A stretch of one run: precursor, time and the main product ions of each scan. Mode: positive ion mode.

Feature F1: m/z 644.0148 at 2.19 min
• m/z=644.011 | I=10000
• m/z=641.005 | I=1650
• m/z=602.018 | I=1061
• m/z=553.017 | I=1038
• m/z=418.239 | I=1014
• m/z=597.543 | I=944
• m/z=209.940 | I=825
• m/z=123.990 | I=778
• m/z=525.283 | I=778
• m/z=578.706 | I=731
• m/z=641.361 | I=684
• m/z=333.943 | I=660
• m/z=576.489 | I=637
• m/z=597.958 | I=637
• m/z=97.970 | I=613
• m/z=245.941 | I=590
• m/z=309.024 | I=590
• m/z=317.013 | I=590

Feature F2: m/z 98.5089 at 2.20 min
• m/z=87.004 | I=10000
• m/z=96.010 | I=6787
• m/z=77.999 | I=5503
• m/z=90.947 | I=2070
• m/z=88.005 | I=927
• m/z=84.948 | I=572

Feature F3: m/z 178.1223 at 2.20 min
• m/z=178.124 | I=10000
• m/z=119.049 | I=1257
• m/z=134.955 | I=1109
• m/z=141.955 | I=739
• m/z=144.989 | I=629
• m/z=151.019 | I=591
• m/z=157.958 | I=591
• m/z=149.008 | I=499
• m/z=139.961 | I=444
• m/z=153.956 | I=444
• m/z=91.055 | I=407
• m/z=118.917 | I=314

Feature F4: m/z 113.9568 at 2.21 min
• m/z=90.948 | I=10000
• m/z=100.943 | I=5627
• m/z=108.959 | I=834
• m/z=101.943 | I=339
• m/z=93.957 | I=266
• m/z=91.949 | I=260
• m/z=103.009 | I=254

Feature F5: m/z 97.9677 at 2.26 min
• m/z=87.004 | I=10000
• m/z=77.997 | I=4509
• m/z=96.009 | I=3176
• m/z=85.986 | I=738
• m/z=78.999 | I=594
• m/z=74.953 | I=512
• m/z=97.969 | I=471
• m/z=90.949 | I=451

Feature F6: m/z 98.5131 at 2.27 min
• m/z=87.004 | I=10000
• m/z=77.999 | I=3154
• m/z=96.012 | I=1239
• m/z=97.010 | I=1168
• m/z=88.004 | I=668
• m/z=82.995 | I=597
• m/z=95.991 | I=294
• m/z=75.955 | I=258

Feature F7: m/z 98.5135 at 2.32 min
• m/z=87.003 | I=10000
• m/z=77.999 | I=3342
• m/z=96.010 | I=2400
• m/z=90.007 | I=693
• m/z=97.009 | I=652
• m/z=88.012 | I=442
• m/z=90.945 | I=432
• m/z=91.028 | I=341
• m/z=77.001 | I=321
• m/z=79.988 | I=241
• m/z=84.951 | I=231

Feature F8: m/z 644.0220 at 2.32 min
• m/z=641.011 | I=10000
• m/z=622.027 | I=7888
• m/z=542.171 | I=4222
• m/z=602.051 | I=4112
• m/z=405.357 | I=3889
• m/z=577.343 | I=3889
• m/z=611.390 | I=3556
• m/z=620.076 | I=3556
• m/z=401.736 | I=3444
• m/z=289.853 | I=3333
• m/z=274.919 | I=3111
• m/z=382.784 | I=3000
• m/z=457.746 | I=3000
• m/z=555.089 | I=2778
• m/z=246.921 | I=2668
• m/z=358.201 | I=2668
• m/z=550.188 | I=2668
• m/z=577.688 | I=2668

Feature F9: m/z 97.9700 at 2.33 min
• m/z=87.005 | I=10000
• m/z=97.967 | I=2258
• m/z=96.010 | I=1957
• m/z=78.001 | I=1505
• m/z=90.011 | I=946
• m/z=86.009 | I=903
• m/z=81.998 | I=731
• m/z=88.004 | I=731
• m/z=87.952 | I=473

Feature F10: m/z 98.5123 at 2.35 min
• m/z=87.004 | I=10000
• m/z=78.000 | I=2852
• m/z=96.009 | I=1892
• m/z=82.997 | I=748
• m/z=97.006 | I=528
• m/z=90.948 | I=414
• m/z=88.005 | I=282
• m/z=90.987 | I=255
• m/z=77.000 | I=246
• m/z=88.954 | I=246

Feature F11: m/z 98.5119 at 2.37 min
• m/z=87.004 | I=10000
• m/z=96.010 | I=3936
• m/z=77.998 | I=3459
• m/z=88.058 | I=1079
• m/z=82.997 | I=1047
• m/z=88.952 | I=698
• m/z=90.947 | I=667

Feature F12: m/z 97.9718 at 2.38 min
• m/z=87.004 | I=10000
• m/z=77.999 | I=2411
• m/z=96.010 | I=1383
• m/z=97.970 | I=1146
• m/z=95.012 | I=632
• m/z=91.036 | I=514
• m/z=86.001 | I=494
• m/z=74.953 | I=454
• m/z=88.938 | I=454

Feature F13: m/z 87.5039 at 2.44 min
• m/z=77.998 | I=10000
• m/z=77.003 | I=4295

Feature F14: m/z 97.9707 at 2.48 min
• m/z=87.004 | I=10000
• m/z=77.998 | I=2302
• m/z=96.007 | I=1528
• m/z=97.968 | I=677
• m/z=82.996 | I=638
• m/z=88.004 | I=638
• m/z=84.951 | I=484
• m/z=77.001 | I=425

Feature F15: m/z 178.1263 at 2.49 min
• m/z=178.123 | I=10000
• m/z=119.048 | I=2195
• m/z=132.015 | I=1442
• m/z=135.926 | I=1129
• m/z=137.059 | I=1129
• m/z=118.918 | I=1066
• m/z=115.979 | I=1035
• m/z=147.954 | I=909
• m/z=115.075 | I=784
• m/z=125.050 | I=721
• m/z=76.924 | I=690
• m/z=128.948 | I=659
• m/z=133.016 | I=659
• m/z=137.962 | I=659
• m/z=138.907 | I=564
• m/z=159.964 | I=564

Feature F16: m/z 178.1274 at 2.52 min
• m/z=119.048 | I=10000
• m/z=132.996 | I=6956
• m/z=135.926 | I=6374
• m/z=91.054 | I=6087
• m/z=114.970 | I=5073
• m/z=134.958 | I=5073
• m/z=143.070 | I=4491
• m/z=129.951 | I=3478
• m/z=159.946 | I=3478
• m/z=164.039 | I=3478
• m/z=152.967 | I=3187
• m/z=139.964 | I=3044
• m/z=141.962 | I=2898

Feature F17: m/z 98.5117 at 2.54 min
• m/z=87.004 | I=10000
• m/z=96.010 | I=3313
• m/z=77.999 | I=1528
• m/z=90.949 | I=820
• m/z=88.005 | I=687
• m/z=90.007 | I=349
• m/z=78.999 | I=338
• m/z=86.004 | I=338
• m/z=82.991 | I=328
• m/z=90.989 | I=297
• m/z=97.000 | I=246

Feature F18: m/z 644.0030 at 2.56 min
• m/z=641.006 | I=10000
• m/z=640.984 | I=7811
• m/z=521.720 | I=4381
• m/z=624.930 | I=3430
• m/z=289.970 | I=3144
• m/z=622.029 | I=3144
• m/z=635.235 | I=3144
• m/z=641.998 | I=3144
• m/z=440.745 | I=2952
• m/z=579.104 | I=2952
• m/z=345.948 | I=2667
• m/z=624.052 | I=2667
• m/z=576.682 | I=2476
• m/z=373.930 | I=2381
• m/z=565.730 | I=2381
• m/z=613.350 | I=2381
• m/z=460.994 | I=2286
• m/z=475.767 | I=2191

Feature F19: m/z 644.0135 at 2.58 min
• m/z=644.011 | I=10000
• m/z=641.012 | I=1560
• m/z=622.043 | I=961
• m/z=484.210 | I=897
• m/z=602.012 | I=790
• m/z=554.034 | I=705
• m/z=410.267 | I=684
• m/z=555.061 | I=684
• m/z=270.946 | I=641
• m/z=282.809 | I=620
• m/z=518.864 | I=620
• m/z=192.945 | I=577
• m/z=410.979 | I=577
• m/z=562.221 | I=577
• m/z=551.880 | I=534
• m/z=583.315 | I=513
• m/z=409.981 | I=491
• m/z=572.749 | I=491

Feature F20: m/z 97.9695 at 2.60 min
• m/z=87.004 | I=10000
• m/z=96.009 | I=3833
• m/z=82.996 | I=1844
• m/z=86.006 | I=1153
• m/z=97.967 | I=1153
• m/z=95.012 | I=807
• m/z=77.996 | I=792
• m/z=90.949 | I=677
• m/z=76.998 | I=562
• m/z=87.084 | I=475

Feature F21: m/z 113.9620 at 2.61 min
• m/z=113.963 | I=10000
• m/z=90.947 | I=3398
• m/z=100.943 | I=2168
• m/z=108.958 | I=548

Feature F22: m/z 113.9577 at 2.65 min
• m/z=90.948 | I=10000
• m/z=100.944 | I=7772
• m/z=108.960 | I=622
• m/z=91.000 | I=375
• m/z=101.941 | I=311
• m/z=91.952 | I=300
• m/z=108.061 | I=204

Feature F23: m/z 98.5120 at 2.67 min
• m/z=87.005 | I=10000
• m/z=96.008 | I=3147
• m/z=77.999 | I=1476
• m/z=82.003 | I=542
• m/z=88.004 | I=406
• m/z=74.952 | I=361
• m/z=90.945 | I=301

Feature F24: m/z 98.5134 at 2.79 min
• m/z=87.004 | I=10000
• m/z=77.998 | I=2971
• m/z=96.009 | I=1617
• m/z=82.997 | I=1006
• m/z=90.951 | I=325
• m/z=84.947 | I=317
• m/z=90.987 | I=232

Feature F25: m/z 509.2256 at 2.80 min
• m/z=509.223 | I=10000
• m/z=451.208 | I=1118
• m/z=228.029 | I=1061
• m/z=235.987 | I=1061
• m/z=355.813 | I=1033
• m/z=393.204 | I=1006
• m/z=453.516 | I=978
• m/z=313.813 | I=950
• m/z=358.896 | I=922
• m/z=269.092 | I=894
• m/z=381.711 | I=894
• m/z=435.936 | I=894
• m/z=181.006 | I=866
• m/z=297.986 | I=866
• m/z=353.865 | I=866
• m/z=228.917 | I=838
• m/z=370.407 | I=810
• m/z=486.845 | I=782

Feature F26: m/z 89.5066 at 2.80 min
• m/z=87.004 | I=10000
• m/z=77.999 | I=3186
• m/z=82.997 | I=865
• m/z=86.006 | I=429
• m/z=88.005 | I=244

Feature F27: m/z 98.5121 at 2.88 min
• m/z=87.004 | I=10000
• m/z=77.999 | I=3447
• m/z=96.009 | I=2428
• m/z=97.008 | I=1196
• m/z=88.005 | I=1071
• m/z=90.948 | I=786
• m/z=85.999 | I=679
• m/z=92.001 | I=625
• m/z=77.000 | I=589

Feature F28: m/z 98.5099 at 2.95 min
• m/z=87.004 | I=10000
• m/z=96.009 | I=3967
• m/z=77.998 | I=1514
• m/z=97.008 | I=1284
• m/z=88.006 | I=1216
• m/z=82.998 | I=573
• m/z=96.893 | I=367

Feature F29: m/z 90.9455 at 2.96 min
• m/z=87.003 | I=10000
• m/z=88.006 | I=5981
• m/z=79.000 | I=2393
• m/z=89.001 | I=997
• m/z=77.996 | I=964
• m/z=82.012 | I=598

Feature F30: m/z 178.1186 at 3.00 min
• m/z=119.048 | I=10000
• m/z=99.007 | I=9319
• m/z=159.049 | I=8412
• m/z=132.961 | I=7275
• m/z=158.926 | I=6593
• m/z=132.005 | I=6137
• m/z=154.920 | I=5912
• m/z=91.054 | I=5456
• m/z=104.951 | I=5456
• m/z=117.965 | I=5000
• m/z=135.922 | I=5000
• m/z=133.102 | I=4775
• m/z=148.973 | I=4775
• m/z=158.964 | I=4547
• m/z=160.960 | I=4319
• m/z=134.952 | I=3865
• m/z=150.975 | I=3865

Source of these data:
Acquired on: maXis
Study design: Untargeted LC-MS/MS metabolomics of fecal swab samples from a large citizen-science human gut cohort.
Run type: blank
Data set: AmericanGut3K dataset
